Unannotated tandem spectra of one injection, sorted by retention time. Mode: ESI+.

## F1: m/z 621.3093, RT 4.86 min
strong (>30%): 621.3110
medium (5-30%): 565.2488 509.1861
weak (<5%): 453.1242 535.2372 335.1768 279.1152 377.0919 223.0522 591.2995 271.2062 321.0282 479.1749 433.1551 117.0109

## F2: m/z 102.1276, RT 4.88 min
strong (>30%): 102.1299 60.0478
medium (5-30%): 60.0838 58.0684 74.0983

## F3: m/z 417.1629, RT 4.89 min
strong (>30%): 417.1568
medium (5-30%): 361.0952 279.1131 400.2573 271.2101 147.1155 215.1461 335.1646 335.1828 223.0459
weak (<5%): 109.0999 229.0010 335.1284 88.1125 190.9511

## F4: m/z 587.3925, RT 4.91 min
strong (>30%): 587.3954
weak (<5%): 376.2134 552.3171 488.3347 119.0845 570.3760 569.4638 173.1311 101.1089 487.3470 100.1169 321.0442 570.3338 59.0622

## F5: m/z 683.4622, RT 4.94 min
strong (>30%): 683.4647
medium (5-30%): 623.3140
weak (<5%): 59.0645 622.3116 666.3614 623.4527 567.2530 666.4489 623.4282 610.2872 545.2819 623.3511 623.2642 511.1913

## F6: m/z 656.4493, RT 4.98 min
strong (>30%): 639.4286 656.4492
medium (5-30%): 119.0848 639.3083 591.3864 621.4346

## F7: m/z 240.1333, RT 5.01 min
strong (>30%): 240.1356 127.0868
medium (5-30%): 85.0397 111.0518 195.1254 198.1218 84.0824
weak (<5%): 223.1115 198.0968 198.1325 157.0902 196.1400 180.9830 181.1255

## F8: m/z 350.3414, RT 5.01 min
strong (>30%): 350.3437
medium (5-30%): 267.1436
weak (<5%): 297.9112 69.0732 100.1140 112.0774 149.0246 88.1130 135.0931 83.0887 113.0590 333.3136 287.1679 251.1866 207.0770 86.0957 150.0308 127.0852 151.0985

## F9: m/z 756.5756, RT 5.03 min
strong (>30%): 698.5326 545.5057 639.4580 515.4673
medium (5-30%): 638.4514 184.0748 697.5006 697.5408 366.3693 514.4576 697.5159
weak (<5%): 573.4752 489.4655 121.1070 395.3661 175.1452 697.4365

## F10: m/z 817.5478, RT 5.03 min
strong (>30%): 817.5479 688.3962
medium (5-30%): 632.3344 744.4589 576.2714 219.1741 713.4910 800.5207 697.5284 163.1118 470.2284
weak (<5%): 526.2949 503.2981 759.5840

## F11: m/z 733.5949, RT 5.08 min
strong (>30%): 675.5449
medium (5-30%): 184.0735 733.5970

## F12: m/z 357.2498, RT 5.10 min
strong (>30%): 357.2502 348.2407
medium (5-30%): 162.9467 236.2371 222.0194 86.0995
weak (<5%): 264.2662 294.2221 93.0746 321.2278 264.2857 256.2685 184.0731

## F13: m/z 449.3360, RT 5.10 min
strong (>30%): 449.3394 59.0633
medium (5-30%): 350.3411

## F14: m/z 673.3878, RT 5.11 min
strong (>30%): 184.0719 574.4116
medium (5-30%): 310.3230
weak (<5%): 143.1555

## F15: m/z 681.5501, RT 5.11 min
strong (>30%): 681.5518 622.4788
medium (5-30%): 498.4843 621.3200
weak (<5%): 468.4839

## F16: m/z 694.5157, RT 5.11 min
strong (>30%): 694.5178
medium (5-30%): 579.5370 492.4800 474.4675 664.9830
weak (<5%): 448.7842 654.4240 624.4120 280.2654 602.9898 692.3002

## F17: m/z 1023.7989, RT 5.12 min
strong (>30%): 675.5485 1023.8026 697.5281
medium (5-30%): 184.0720 638.4614 698.5242 1005.6786 1005.6241 519.4957 638.4371
weak (<5%): 1002.9948 778.0306 911.4200 697.4797 843.5919

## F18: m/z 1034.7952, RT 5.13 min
strong (>30%): 697.5261 1034.7908
medium (5-30%): 638.4570
weak (<5%): 514.4643

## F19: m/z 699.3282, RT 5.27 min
strong (>30%): 654.4521 675.5388 184.0740 664.4675
medium (5-30%): 638.4440 640.4659
weak (<5%): 129.0521

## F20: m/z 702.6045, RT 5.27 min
strong (>30%): 184.0735 185.0765
medium (5-30%): 684.5540 125.0003
weak (<5%): 700.3203

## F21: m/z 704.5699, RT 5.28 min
strong (>30%): 704.5716
medium (5-30%): 184.0738 185.0767 186.0784
weak (<5%): 187.0801

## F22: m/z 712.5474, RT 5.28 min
strong (>30%): 701.5582 664.4668 184.0736
medium (5-30%): 540.4769 653.4596 59.0624 702.5753

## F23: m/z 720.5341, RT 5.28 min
strong (>30%): 621.3499
medium (5-30%): 720.5322

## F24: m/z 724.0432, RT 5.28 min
strong (>30%): 664.4675 540.4767 665.4738
medium (5-30%): 541.4788 724.0443

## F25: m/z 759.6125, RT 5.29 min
strong (>30%): 701.5621
medium (5-30%): 184.0735 759.6027

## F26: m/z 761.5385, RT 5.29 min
strong (>30%): 703.5675
medium (5-30%): 184.0741 761.5317 702.5704 723.5443 731.5219 664.4742 185.0773
weak (<5%): 540.4746 701.9856

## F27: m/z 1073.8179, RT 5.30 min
strong (>30%): 723.5422 1073.8188
medium (5-30%): 664.4692

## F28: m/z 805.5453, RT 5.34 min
strong (>30%): 805.5477 723.5408
medium (5-30%): 664.4706 540.4758 184.0724
weak (<5%): 788.5071

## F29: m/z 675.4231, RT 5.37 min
strong (>30%): 675.4236 184.0732

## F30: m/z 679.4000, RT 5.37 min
strong (>30%): 184.0721 185.0763 59.0636
medium (5-30%): 186.0788 621.3481

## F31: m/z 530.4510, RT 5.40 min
strong (>30%): 431.3527
medium (5-30%): 167.0687 470.3819

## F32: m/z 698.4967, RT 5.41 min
strong (>30%): 639.4517 653.4473 119.0859 515.4609
medium (5-30%): 638.4523 638.1545 638.3185 519.3737 514.4590 146.9820 638.4214
weak (<5%): 413.3217 135.0833

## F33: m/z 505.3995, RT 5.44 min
strong (>30%): 505.3989 59.0630
medium (5-30%): 422.2137
weak (<5%): 404.2452 392.2280 205.1972 447.2731 100.1159

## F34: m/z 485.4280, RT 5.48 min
strong (>30%): 59.0639
medium (5-30%): 88.1147 402.2294

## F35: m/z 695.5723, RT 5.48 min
strong (>30%): 695.5664
medium (5-30%): 636.4907 580.5398 512.4975
weak (<5%): 482.4905 506.4841

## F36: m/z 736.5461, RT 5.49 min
strong (>30%): 184.0719 595.4758
medium (5-30%): 678.5165 678.5507 678.5672 723.5291 124.9986 540.4534

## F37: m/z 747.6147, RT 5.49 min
strong (>30%): 689.5582 184.0732

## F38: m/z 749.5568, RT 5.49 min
strong (>30%): 749.5543
medium (5-30%): 690.4814 566.4877 691.5621
weak (<5%): 184.0726 711.5417

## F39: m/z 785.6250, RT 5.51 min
strong (>30%): 727.5734
medium (5-30%): 184.0730 310.3116
weak (<5%): 768.5624

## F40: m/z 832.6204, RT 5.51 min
strong (>30%): 774.5637
medium (5-30%): 184.0727

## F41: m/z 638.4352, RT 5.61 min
strong (>30%): 621.3084 638.4311
medium (5-30%): 509.1889 565.2502 88.1124 453.1283

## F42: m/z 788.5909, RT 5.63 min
strong (>30%): 730.5381
medium (5-30%): 788.5986 184.0734

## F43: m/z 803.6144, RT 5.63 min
strong (>30%): 219.1745 220.1779 786.5330
medium (5-30%): 221.1810 730.4702

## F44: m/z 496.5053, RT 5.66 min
strong (>30%): 479.4828
medium (5-30%): 496.5097
weak (<5%): 283.1747

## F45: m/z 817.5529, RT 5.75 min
strong (>30%): 759.5649 219.1744
medium (5-30%): 744.4572 184.0719 688.3990 758.5641 179.1060 518.2791 800.5297 725.5507 758.4612 800.5002 718.5258 758.5804 120.0212 757.4876 778.5619
weak (<5%): 185.0752 519.2535 632.3181

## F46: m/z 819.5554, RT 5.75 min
strong (>30%): 521.2589 759.4880 703.5705 802.5384 760.5676 760.4612
medium (5-30%): 184.0693 732.5360 704.5592 761.5930 760.4435 719.5487 220.1716 761.6183 760.4161 219.1805 184.0772 761.5822 704.5892 725.5906 219.1695 185.0704

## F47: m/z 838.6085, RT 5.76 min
strong (>30%): 780.5537
medium (5-30%): 838.6027 184.0731

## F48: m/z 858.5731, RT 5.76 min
strong (>30%): 757.5527 184.0736 800.5870 758.5645
medium (5-30%): 800.5505 759.5690 780.5599 757.5911 758.5337 178.1280 544.3358
weak (<5%): 185.0728

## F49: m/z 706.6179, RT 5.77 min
strong (>30%): 184.0738 185.0768 186.0781
medium (5-30%): 688.5750 187.0811

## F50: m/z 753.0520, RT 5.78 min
strong (>30%): 725.5547 703.5768 184.0722 753.0515
medium (5-30%): 666.4960 666.4691 743.4681 727.5684 542.4719 726.5598 542.4886 619.4767

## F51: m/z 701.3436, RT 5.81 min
strong (>30%): 184.0712
medium (5-30%): 683.5552

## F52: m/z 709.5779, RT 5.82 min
strong (>30%): 709.5822
medium (5-30%): 650.5120 526.5166
weak (<5%): 496.5097 186.0769

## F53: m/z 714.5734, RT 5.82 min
strong (>30%): 703.5732 666.4832 184.0727
medium (5-30%): 542.4901 573.4880

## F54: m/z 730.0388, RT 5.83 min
strong (>30%): 730.0358
medium (5-30%): 184.0733 502.5005 700.5095
weak (<5%): 470.2758 520.5214 280.2758 542.4978 520.4944 697.4073 360.9831 461.2996 725.5701 700.4868 104.1050

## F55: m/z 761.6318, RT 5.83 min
strong (>30%): 703.5760
medium (5-30%): 184.0739 761.6248

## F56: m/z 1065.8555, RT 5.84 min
strong (>30%): 703.5753 725.5583 1065.8459
medium (5-30%): 184.0748 666.4819
weak (<5%): 704.5770

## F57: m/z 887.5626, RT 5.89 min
strong (>30%): 887.5562 627.5353 805.5574
medium (5-30%): 341.3051
weak (<5%): 827.5433 802.5340 746.4813

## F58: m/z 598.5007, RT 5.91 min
strong (>30%): 598.4948
medium (5-30%): 563.5269 100.1144 279.2359 563.4714 563.4554
weak (<5%): 507.4976 339.2861 313.2715 263.0941 581.4864 563.5463 297.2453 581.4370 123.1178 219.1720

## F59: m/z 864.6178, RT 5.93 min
strong (>30%): 806.5710
medium (5-30%): 864.6218 184.0736

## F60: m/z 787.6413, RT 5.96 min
strong (>30%): 729.5926 184.0737
medium (5-30%): 646.4878

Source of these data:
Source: Homo sapiens
Study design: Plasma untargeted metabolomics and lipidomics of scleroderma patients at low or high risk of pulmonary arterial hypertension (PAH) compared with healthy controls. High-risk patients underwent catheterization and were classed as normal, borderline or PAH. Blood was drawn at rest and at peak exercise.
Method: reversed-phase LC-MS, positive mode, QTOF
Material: plasma
Clinical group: scleroderma, low risk of PAH
Treatment: rest
Dataset: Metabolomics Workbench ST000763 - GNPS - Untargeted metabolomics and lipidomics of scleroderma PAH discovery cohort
